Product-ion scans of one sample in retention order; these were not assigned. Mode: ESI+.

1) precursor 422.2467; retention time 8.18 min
strong (>30%): 114.1005
medium (5-30%): 85.0591 100.0828 115.1025 160.1109 193.0618 279.1084 291.1379 293.1289 422.2489

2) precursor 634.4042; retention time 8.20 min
strong (>30%): 225.0564 352.1649 634.4031
medium (5-30%): 210.1309 226.0619 232.1154 353.1676 479.2696 480.2745
weak (<5%): 100.0835 124.9941 156.1172 211.1343 377.2335

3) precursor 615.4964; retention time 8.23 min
strong (>30%): 359.2486 615.4963
medium (5-30%): 210.1317 262.1279 312.1682 360.2503 362.1837
weak (<5%): 165.0679 183.0374 237.0953 251.0830 322.1943 613.4638

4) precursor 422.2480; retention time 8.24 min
strong (>30%): 114.1007
medium (5-30%): 100.0846 115.1064 123.0157 160.1099 203.0845 294.0569 333.1599 338.2948 392.2004 422.2454
weak (<5%): 419.2721

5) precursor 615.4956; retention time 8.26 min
strong (>30%): 359.2455 615.4955
medium (5-30%): 210.1332 262.1282 312.1705 360.2497 362.1854 489.2996 613.5482
weak (<5%): 100.0822 185.0627 279.0730 295.1421 539.2393

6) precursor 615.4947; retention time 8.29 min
strong (>30%): 359.2466 615.4947
medium (5-30%): 210.1296 262.1265 360.2511 362.1860
weak (<5%): 312.1701 361.2548 489.2860

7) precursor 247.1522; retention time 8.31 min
strong (>30%): 124.0607
medium (5-30%): 107.0330 125.0639 148.0618 165.0907
weak (<5%): 83.0303 149.0684

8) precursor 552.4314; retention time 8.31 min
strong (>30%): 205.1406 459.3582 472.3688 550.6270
medium (5-30%): 119.0589 145.0768 157.0802 171.0953 173.1107 183.0965 185.1125 197.1130 206.1444 336.2357

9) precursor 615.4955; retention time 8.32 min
strong (>30%): 359.2464 615.4967
medium (5-30%): 157.0656 210.1324 262.1269 338.1514 360.2492 362.1851 363.1916 613.5328
weak (<5%): 156.1164 237.0920 312.1684 313.1717

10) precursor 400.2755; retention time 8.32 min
strong (>30%): 400.2745
weak (<5%): 196.9745

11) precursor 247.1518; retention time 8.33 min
strong (>30%): 124.0609
medium (5-30%): 83.0291 107.0331 125.0638 148.0636 165.0922
weak (<5%): 149.0663

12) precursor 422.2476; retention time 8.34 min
strong (>30%): 114.1002
medium (5-30%): 70.0311 160.1100 237.0963 363.2394 422.2451

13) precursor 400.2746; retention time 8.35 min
strong (>30%): 400.2752
medium (5-30%): 90.9460 237.0917

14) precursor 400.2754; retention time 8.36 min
strong (>30%): 400.2755
medium (5-30%): 90.9458 158.9428

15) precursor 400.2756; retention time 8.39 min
strong (>30%): 400.2751
medium (5-30%): 90.9472

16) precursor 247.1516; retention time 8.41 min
strong (>30%): 124.0608
medium (5-30%): 107.0329 125.0653 148.0632 165.0928
weak (<5%): 189.0895

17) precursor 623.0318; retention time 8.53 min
strong (>30%): 540.0045 623.0317
medium (5-30%): 125.9651 331.9435 351.9509 393.9637 413.9728 415.9646 455.9848 457.9788 475.9901 477.9850 541.0045 558.0151

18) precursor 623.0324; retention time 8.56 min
strong (>30%): 540.0046 623.0322
medium (5-30%): 331.9434 393.9648 413.9733 415.9655 455.9832 475.9903 477.9868 541.0066 558.0173
weak (<5%): 351.9501 457.9769 559.0180

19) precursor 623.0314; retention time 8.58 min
strong (>30%): 477.9840 540.0051 623.0328
medium (5-30%): 289.9318 291.9251 331.9437 351.9539 393.9644 413.9694 415.9673 455.9836 475.9904 541.0109 558.0150

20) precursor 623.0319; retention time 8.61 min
strong (>30%): 477.9842 540.0049 623.0331
medium (5-30%): 289.9315 331.9421 351.9510 393.9648 413.9723 415.9708 455.9838 475.9907 541.0134 558.0147
weak (<5%): 269.9230

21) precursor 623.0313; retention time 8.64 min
strong (>30%): 540.0046 558.0148 623.0314
medium (5-30%): 289.9315 331.9439 351.9466 393.9658 413.9715 415.9680 455.9818 457.9773 475.9890 477.9842 541.0067

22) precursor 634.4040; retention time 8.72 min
strong (>30%): 225.0565 352.1642 634.4044
medium (5-30%): 156.1140 210.1294 226.0615 232.1158 353.1724 479.2693
weak (<5%): 90.9470 211.1344 233.1228 365.1998 480.2707

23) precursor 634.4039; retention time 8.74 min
strong (>30%): 225.0570 352.1640 634.4038
medium (5-30%): 210.1320 226.0600 232.1154 353.1676 479.2681 480.2727
weak (<5%): 124.9939 158.9429 211.1337 250.1270 365.1989

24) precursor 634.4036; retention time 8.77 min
strong (>30%): 225.0569 352.1647 634.4039
medium (5-30%): 210.1308 226.0618 232.1152 353.1702 479.2691 480.2717
weak (<5%): 124.9958 211.1338 250.1285 354.1722 365.1956

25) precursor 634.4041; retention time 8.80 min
strong (>30%): 225.0579 352.1650 479.2684 634.4055
medium (5-30%): 210.1327 226.0599 232.1142 353.1689 480.2755
weak (<5%): 124.9954 156.1167 158.9418 250.1264 365.1947

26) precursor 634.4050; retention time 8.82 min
strong (>30%): 225.0569 352.1652 634.4036
medium (5-30%): 210.1314 226.0617 232.1148 353.1684 479.2691 480.2712
weak (<5%): 124.9944 156.1146 211.1351 250.1253 354.1748

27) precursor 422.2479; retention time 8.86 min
strong (>30%): 114.1001
medium (5-30%): 160.1161 163.0527 179.0464 237.0959 251.0754 419.2660 422.2470
weak (<5%): 375.2076

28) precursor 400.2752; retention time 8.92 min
strong (>30%): 400.2764
medium (5-30%): 90.9481
weak (<5%): 71.9494 123.0156 158.9387

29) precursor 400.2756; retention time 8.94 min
strong (>30%): 400.2763
medium (5-30%): 90.9501 158.9426

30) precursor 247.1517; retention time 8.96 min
strong (>30%): 124.0607
medium (5-30%): 107.0313 148.0638 165.0936
weak (<5%): 125.0653 189.0964

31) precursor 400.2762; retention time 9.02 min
strong (>30%): 400.2751
medium (5-30%): 90.9459 158.9433 364.3134

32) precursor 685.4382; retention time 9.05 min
strong (>30%): 685.4376
medium (5-30%): 193.0659 682.7220 683.4401 683.7329

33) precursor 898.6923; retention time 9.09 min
strong (>30%): 898.6917
weak (<5%): 726.4130 771.5878

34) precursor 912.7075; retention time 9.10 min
strong (>30%): 912.7068
medium (5-30%): 262.1287 637.2986 910.7028
weak (<5%): 210.1310 263.1337 362.1882 558.4445 577.2799 591.2567 592.2808 616.4007 617.4102 658.5002

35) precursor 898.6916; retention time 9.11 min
strong (>30%): 898.6899
medium (5-30%): 602.3782
weak (<5%): 248.1176 262.1296 362.1887 603.3794 771.5963

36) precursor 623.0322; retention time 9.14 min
strong (>30%): 477.9850 540.0043 558.0140 623.0332
medium (5-30%): 289.9312 331.9447 351.9488 393.9648 413.9735 415.9662 455.9819 475.9931 541.0073
weak (<5%): 291.9276

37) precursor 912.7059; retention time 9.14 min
strong (>30%): 912.7047
medium (5-30%): 262.1275 616.3899 910.6903
weak (<5%): 210.1312 263.1276 362.1892 591.2585 592.2586 617.4067 637.3080 658.5057 659.5049 785.6016

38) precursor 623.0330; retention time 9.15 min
strong (>30%): 477.9862 540.0041 558.0154 623.0320
medium (5-30%): 289.9342 331.9456 351.9519 393.9632 413.9702 415.9682 455.9848 457.9758 475.9887 541.0098

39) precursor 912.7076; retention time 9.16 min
strong (>30%): 912.7055
medium (5-30%): 616.3939
weak (<5%): 64.9432 262.1255 352.1705 362.1868 487.2740 489.2841 558.4374 591.2598 637.3105 659.5057 785.6093 910.6838

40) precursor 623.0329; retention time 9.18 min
strong (>30%): 477.9851 540.0041 623.0321
medium (5-30%): 289.9324 331.9453 351.9539 393.9622 413.9695 415.9678 455.9836 457.9772 475.9903 541.0071 558.0153

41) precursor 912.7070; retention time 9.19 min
strong (>30%): 912.7078
medium (5-30%): 910.6964
weak (<5%): 210.1314 216.9048 262.1295 362.1803 489.2859 591.2565 592.2635 616.4022 617.3834 637.3050 658.5046 785.6011

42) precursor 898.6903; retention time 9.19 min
strong (>30%): 898.6920
medium (5-30%): 262.1273 475.2710 602.3848
weak (<5%): 226.9312 248.1130 362.1854 603.3713

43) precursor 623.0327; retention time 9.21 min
strong (>30%): 477.9851 540.0031 623.0316
medium (5-30%): 289.9298 331.9433 351.9516 393.9645 413.9691 415.9659 455.9819 457.9771 475.9895 541.0052 558.0154

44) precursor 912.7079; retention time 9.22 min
strong (>30%): 912.7064
medium (5-30%): 262.1314
weak (<5%): 196.9737 210.1338 479.2697 489.2909 558.4508 591.2535 592.2564 616.3999 637.2971 658.5003 785.6064 910.6844

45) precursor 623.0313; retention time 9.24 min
strong (>30%): 540.0041 623.0323
medium (5-30%): 289.9309 331.9436 351.9512 393.9649 413.9698 415.9685 455.9839 475.9900 477.9857 541.0047 558.0142
weak (<5%): 457.9794

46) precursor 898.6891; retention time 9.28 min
strong (>30%): 898.6908
medium (5-30%): 262.1273 602.3702
weak (<5%): 362.1862 475.2794 591.2609 771.6008

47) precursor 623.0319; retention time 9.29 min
strong (>30%): 540.0032 623.0317
medium (5-30%): 289.9307 331.9443 351.9521 393.9644 413.9718 415.9666 455.9831 457.9795 475.9899 477.9857 541.0085 558.0145

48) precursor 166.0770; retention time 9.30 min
strong (>30%): 124.0611
medium (5-30%): 83.0278 107.0318 123.0655 125.0652
weak (<5%): 125.0419 148.0731

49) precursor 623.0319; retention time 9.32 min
strong (>30%): 540.0035 623.0315
medium (5-30%): 289.9301 331.9449 351.9511 393.9638 413.9710 415.9663 455.9838 475.9903 477.9851 541.0040 558.0151
weak (<5%): 478.9825

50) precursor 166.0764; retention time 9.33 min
strong (>30%): 124.0609
medium (5-30%): 83.0291 107.0342 125.0635 148.0633
weak (<5%): 123.0690

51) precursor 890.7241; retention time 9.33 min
strong (>30%): 210.1311
medium (5-30%): 211.1340 312.1677
weak (<5%): 185.0597 313.1696

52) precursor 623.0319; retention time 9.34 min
strong (>30%): 477.9858 540.0039 623.0321
medium (5-30%): 289.9322 331.9453 351.9511 393.9637 413.9713 415.9664 455.9836 475.9900 541.0065 558.0154
weak (<5%): 457.9786

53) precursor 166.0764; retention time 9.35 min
strong (>30%): 124.0605
medium (5-30%): 83.0287 107.0325 123.0650 125.0624
weak (<5%): 166.0766

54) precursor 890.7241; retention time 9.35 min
strong (>30%): 210.1310
medium (5-30%): 211.1338 312.1696
weak (<5%): 185.0631 313.1703 385.2690 594.4032

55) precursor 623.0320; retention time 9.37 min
strong (>30%): 477.9857 540.0041 623.0311
medium (5-30%): 289.9305 331.9445 351.9524 393.9637 413.9702 415.9677 455.9834 457.9790 475.9890 541.0050 558.0148

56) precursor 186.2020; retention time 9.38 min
strong (>30%): 186.2017
medium (5-30%): 74.0637 184.0699

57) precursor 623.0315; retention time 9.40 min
strong (>30%): 477.9859 540.0043 623.0311
medium (5-30%): 289.9315 331.9442 351.9520 393.9641 413.9704 415.9664 455.9832 457.9788 475.9893 541.0067 558.0152

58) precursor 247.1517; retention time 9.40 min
strong (>30%): 124.0610
medium (5-30%): 107.0327 125.0633 148.0631 165.0917
weak (<5%): 83.0307 189.0937

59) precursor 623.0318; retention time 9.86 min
strong (>30%): 477.9853 540.0038 623.0318
medium (5-30%): 289.9308 331.9433 351.9511 393.9639 413.9709 415.9668 455.9832 457.9781 475.9895 541.0074 558.0157

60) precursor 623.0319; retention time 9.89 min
strong (>30%): 477.9855 540.0038 623.0317
medium (5-30%): 289.9313 331.9445 351.9521 393.9636 413.9706 415.9663 455.9821 457.9804 475.9900 541.0073 558.0147

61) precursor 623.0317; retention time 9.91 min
strong (>30%): 477.9858 540.0045 623.0319
medium (5-30%): 289.9314 331.9436 351.9511 393.9634 413.9706 415.9664 455.9828 457.9785 475.9896 541.0072 558.0157

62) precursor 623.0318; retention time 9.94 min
strong (>30%): 477.9854 540.0035 623.0311
medium (5-30%): 289.9312 331.9439 351.9515 393.9638 413.9704 415.9657 455.9829 457.9779 475.9901 541.0068 558.0148

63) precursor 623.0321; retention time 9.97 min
strong (>30%): 477.9853 540.0037 623.0319
medium (5-30%): 289.9308 331.9439 351.9508 393.9632 413.9704 415.9660 455.9832 457.9776 475.9905 541.0063 558.0149

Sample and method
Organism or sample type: Moorena bouillonii
Instrument: impact HD
Study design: Crude extracts of field-collected -cultured Moorena bouillonii and related Lyngbya cyanobacteria from many tropical sites were profiled by LC-MS/MS for molecular networking. Samples include QC and analysis blanks; sites include shrimp-associated and non-associated collections.
Shrimp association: shrimp
Setting: Palmyra Atoll
Latitude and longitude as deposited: 5.88 N, 162.10 W
Extract: dichloromethane-methanol (2:1)
Material: cyanobacterial biomass
Project: Moorena bouillonii extracts
Accession: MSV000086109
